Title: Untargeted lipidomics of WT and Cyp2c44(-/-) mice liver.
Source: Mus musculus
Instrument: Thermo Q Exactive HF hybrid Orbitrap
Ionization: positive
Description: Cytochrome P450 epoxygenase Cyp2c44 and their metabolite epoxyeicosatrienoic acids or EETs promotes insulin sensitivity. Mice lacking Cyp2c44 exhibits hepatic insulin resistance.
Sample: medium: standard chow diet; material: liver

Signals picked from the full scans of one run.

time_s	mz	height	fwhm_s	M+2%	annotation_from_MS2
461	425.3599	1.1e7	3	-
462	774.5660	3.4e7	6	-	C42H81NO9P+
462	818.5921	2.4e7	4	16
462	810.5663	1.7e7	9	-
462	557.4565	1.1e7	4	-	C36H61O4+
464	433.3308	3.5e8	7	5	C27H45O4+
464	638.4636	4.8e7	13	-
464	856.5139	3.1e7	4	17
466	682.4606	3.2e7	4	11
466	647.4232	2.2e7	6	12
466	639.4670	1.9e7	13	-
467	445.3309	1.4e7	10	-
467	698.4555	1.1e7	4	12
468	828.5553	1.5e8	5	16	PC 40:9, C48H78NO8P [M+H]+
468	810.5081	1.8e7	4	13
470	878.5710	2.3e8	3	18	PC 44:12, C52H80NO8P [M+H]+
470	606.4743	2.4e7	8	-
470	894.6022	1.8e7	4	19	C53H85NO8P+
470	752.5238	1.4e7	4	-	PC 34:5, C42H74NO8P [M+H]+
470	832.5138	2.7e7	5	16	PS 40:8, C46H74NO10P [M+H]+
471	778.5395	8.7e7	5	15	PC 36:6, C44H76NO8P [M+H]+
472	838.5608	5.0e7	4	17
472	541.4606	3.2e7	4	9	C36H61O3+
472	798.5657	2.2e7	5	-	C44H81NO9P+
472	523.4502	1.6e7	4	9	C36H59O2+
472	666.4290	1.6e7	4	13
473	786.5080	4.3e7	5	15	C45H73NO8P+
473	910.7144	1.7e8	6	21
473	485.3019	1.4e7	6	5
474	447.3460	1.8e9	9	5
474	696.4758	6.1e7	5	13
474	587.4304	1.2e7	5	-	C36H59O6+
475	679.4491	4.4e7	4	12
475	836.5236	3.6e7	4	-	PE 44:12, C49H74NO8P [M+H]+
475	622.4682	2.8e7	4	-
475	496.5076	1.9e7	4	-	C32H66NO2+
475	464.3722	1.3e7	7	-
476	754.5391	4.9e7	6	13
476	557.4562	1.5e7	4	8	C36H61O4+
476	649.4019	1.5e7	4	9
476	874.5447	1.3e7	4	-
477	854.5706	3.0e8	3	17	PC 42:10, C50H80NO8P [M+H]+
477	880.5862	2.4e7	3	19	PC 44:11, C52H82NO8P [M+H]+
477	736.4917	2.1e7	4	13	PE 36:6, C41H70NO8P [M+H]+
477	864.5910	1.2e7	3	-
477	778.5395	1.1e8	5	-
477	686.1829	1.8e7	5	46
477	647.4227	1.7e7	5	13
478	780.5546	4.3e8	4	13	PC 36:5, C44H78NO8P [M+H]+
479	804.5547	6.6e8	4	15	PC 38:7, C46H78NO8P [M+H]+
479	1584.0954	1.8e7	4	51
480	638.4994	1.4e7	8	9	C37H68NO7+
481	766.5396	1.3e7	5	-
482	830.5704	1.3e9	5	16
482	812.5238	3.2e7	5	16	C47H75NO8P+
482	788.5456	2.3e7	4	27	PG 36:4, C42H75O10P [M+NH4]+
482	818.5348	2.1e7	4	17
484	461.3616	1.8e8	9	6
484	900.5605	3.0e7	4	19	PI 38:6, C47H79O13P [M+NH4]+
484	608.4644	1.6e7	5	8	LPC 24:0, C32H66NO7P [M+H]+
485	762.5080	2.5e8	4	12	PE 38:7, C43H72NO8P [M+H]+
485	754.5394	7.3e7	4	-
485	738.5086	1.4e7	4	13	C41H73NO8P+
485	768.5548	1.3e7	4	11
486	856.5857	6.0e7	5	17	PC 42:9, C50H82NO8P [M+H]+
487	808.5130	1.0e8	4	13	PS 38:6, C44H74NO10P [M+H]+
487	557.4560	2.2e7	5	10	C36H61O4+
487	704.5230	1.2e7	3	10	PC 30:1, C38H74NO8P [M+H]+
487	774.5661	1.2e7	4	-	C42H81NO9P+
488	806.5700	9.2e8	5	14	PC 38:6, C46H80NO8P [M+H]+
488	788.5238	1.4e8	4	14	PE 40:8, C45H74NO8P [M+H]+
488	792.5550	1.4e8	4	13	C45H79NO8P+
488	818.5695	6.1e7	5	16	C47H81NO8P+
488	675.5443	2.2e7	4	12	SM 32:1;O2, C37H75N2O6P [M+H]+
489	730.5390	1.2e8	5	12	PC 32:2, C40H76NO8P [M+H]+
489	701.5597	3.5e7	5	12	SM 34:2;O2, C39H77N2O6P [M+H]+
490	756.5551	5.9e8	6	13
490	1586.1116	1.6e7	4	-
490	1512.0952	1.4e7	5	37
491	780.5548	9.7e8	4	-
491	1536.0965	3.2e7	5	56
491	1560.0962	2.9e7	4	107
492	876.5606	5.3e7	6	16
492	541.4605	1.6e7	4	8
493	738.5079	3.1e7	5	-	PE 36:5, C41H72NO8P [M+H]+
493	902.5762	2.3e7	7	16	PI 38:5, C47H81O13P [M+NH4]+
493	762.5083	2.0e7	5	-
494	782.5692	9.5e8	5	13
495	768.5552	7.8e7	3	14
495	794.5700	6.1e7	4	13
495	1588.1268	1.7e7	4	53
495	822.5998	1.1e7	3	-	C47H85NO8P+
496	832.5852	2.8e8	8	-	PC 40:7, C48H82NO8P [M+H]+
500	806.5706	1.5e9	7	-
500	738.5079	2.1e7	4	-	PE 36:5, C41H72NO8P [M+H]+
500	689.5600	1.6e7	4	10
500	201.6384	1.1e7	7	-
501	730.5413	7.0e7	4	-
501	770.5710	6.4e7	4	13	C43H81NO8P+
501	744.5547	5.9e7	4	10
501	834.5938	5.1e7	9	11	PC 40:6, C48H84NO8P [M+H]+
501	792.5555	3.8e7	4	-
501	740.5229	2.9e7	4	11
501	764.5231	2.3e7	5	17	PE 38:6, C43H74NO8P [M+H]+
501	680.5258	2.3e7	4	14	DG 40:9, C43H66O5 [M+NH4]+
501	794.5699	2.2e7	4	28
501	858.6010	1.9e7	5	22
501	630.5097	1.2e7	4	-	DG 36:6, C39H64O5 [M+NH4]+
501	818.5693	1.1e7	4	-
502	808.5833	6.4e8	5	14
502	1588.1274	1.1e7	5	-
503	782.5704	1.3e9	6	-
503	1590.1422	5.0e7	5	45
504	1564.1275	1.5e8	4	51
506	732.5547	1.7e8	4	11
506	820.5853	5.6e7	4	15
506	1514.1119	2.4e7	3	-
506	1546.0797	2.2e7	4	78
506	790.5750	2.1e7	4	-	PC O-38:7, C46H80NO7P [M+H]+
507	764.5230	7.9e7	10	-	PE 38:6, C43H74NO8P [M+H]+
507	1540.1274	4.7e7	4	-
507	790.5380	2.9e7	8	-	PE 40:7, C45H76NO8P [M+H]+
507	1490.1118	1.7e7	4	41
507	656.5251	1.2e7	4	-	DG 38:7, C41H66O5 [M+NH4]+
508	758.5705	1.0e9	8	13	PC 34:2, C42H80NO8P [M+H]+
508	1522.0802	2.7e7	7	51
509	1516.1279	2.1e8	6	47
510	703.5755	4.3e7	7	11
512	682.5410	9.2e7	5	12	DG 40:8, C43H68O5 [M+NH4]+
512	904.5918	1.1e7	6	-
513	784.5859	5.3e8	5	14
513	808.5855	6.9e7	5	-
513	1568.1572	1.9e7	4	48
513	1525.0975	1.1e7	4	-
514	796.5851	6.9e7	4	-	C45H83NO8P+
514	740.5234	6.5e7	4	-
514	766.5388	5.5e7	4	-
515	753.6143	2.7e7	4	11
515	860.6168	2.6e7	5	-
516	746.5701	3.0e7	5	11
517	834.6016	1.3e9	5	20	PC 40:6, C48H84NO8P [M+H]+
517	768.5909	3.3e7	4	-	PC O-36:4, C44H82NO7P [M+H]+
517	794.6065	2.8e7	4	-
517	748.5284	1.2e7	5	-
518	705.5911	1.7e7	4	12	SM 34:0;O2, C39H81N2O6P [M+H]+
518	1550.1111	1.2e7	4	-
519	772.5860	2.4e8	4	12
519	684.5565	1.2e8	3	12	DG 40:7, C43H70O5 [M+NH4]+
519	716.5231	1.1e8	4	10
519	658.5408	1.1e8	4	10	C41H72NO5+
519	742.5387	4.4e7	4	12	C41H77NO8P+
519	798.6018	3.9e7	4	13	C45H85NO8P+
519	541.4603	2.7e7	5	7	C36H61O3+
519	828.6125	2.0e7	2	15
519	820.5857	1.8e7	3	-	C45H84NNaO8P+
519	854.6269	1.8e7	3	-
519	717.5895	1.4e7	3	-
519	742.5752	1.2e7	3	-
519	523.4498	1.2e7	4	7	C36H59O2+
519	744.5903	2.1e7	3	-
519	848.6163	1.7e7	3	-	C49H87NO8P+
519	906.6072	1.1e7	4	16	PI 38:3, C47H85O13P [M+NH4]+
519	768.5514	1.1e7	4	16
519	1526.1115	1.1e7	3	53
520	810.6017	1.3e9	4	15
520	680.4807	9.2e7	4	11
520	663.4539	4.8e7	4	13
521	1473.0435	1.9e7	4	46
521	1342.9234	1.4e7	4	46
522	1570.1744	8.3e7	4	-
522	1423.0279	1.1e7	4	44
523	760.5862	9.0e8	5	12
523	734.5704	1.3e8	5	12
523	1520.1591	1.3e8	4	48
523	1494.1439	3.4e7	4	44
523	608.5244	1.7e7	9	-
524	792.5540	8.7e7	5	-	PE 40:6, C45H78NO8P [M+H]+
524	1552.1275	2.0e7	5	-
525	634.5409	6.5e7	6	-
525	1546.1744	5.3e7	5	50
525	1578.1426	1.9e7	4	-
526	786.6019	1.1e9	5	14
526	1572.1901	8.0e7	4	54
527	684.5567	1.5e8	4	-	DG 40:7, C43H70O5 [M+NH4]+
527	836.6171	2.2e7	5	-
527	1554.1427	2.2e7	5	50
527	538.5182	1.5e7	5	7	Cer 34:1;O2, C34H67NO3 [M+H]+
527	794.5648	1.4e7	8	-	C45H81NO8P+
528	731.6069	9.9e7	4	-	SM 36:1;O2, C41H83N2O6P [M+H]+
528	658.5410	6.2e7	5	-
529	812.6171	5.1e8	5	-	PC 38:3, C46H86NO8P [M+H]+
529	768.5551	2.4e8	5	-
529	824.6163	6.5e7	4	-	C47H87NO8P+
529	1536.0962	3.0e7	3	55
529	1580.1557	1.8e7	7	51
531	774.6016	1.6e8	4	13
531	862.6329	9.9e7	4	-	PC 42:6, C50H88NO8P [M+H]+
531	748.5855	3.2e7	4	13	PC 33:0, C41H82NO8P [M+H]+
531	718.5389	2.5e7	4	10
531	1512.0962	2.0e7	3	52
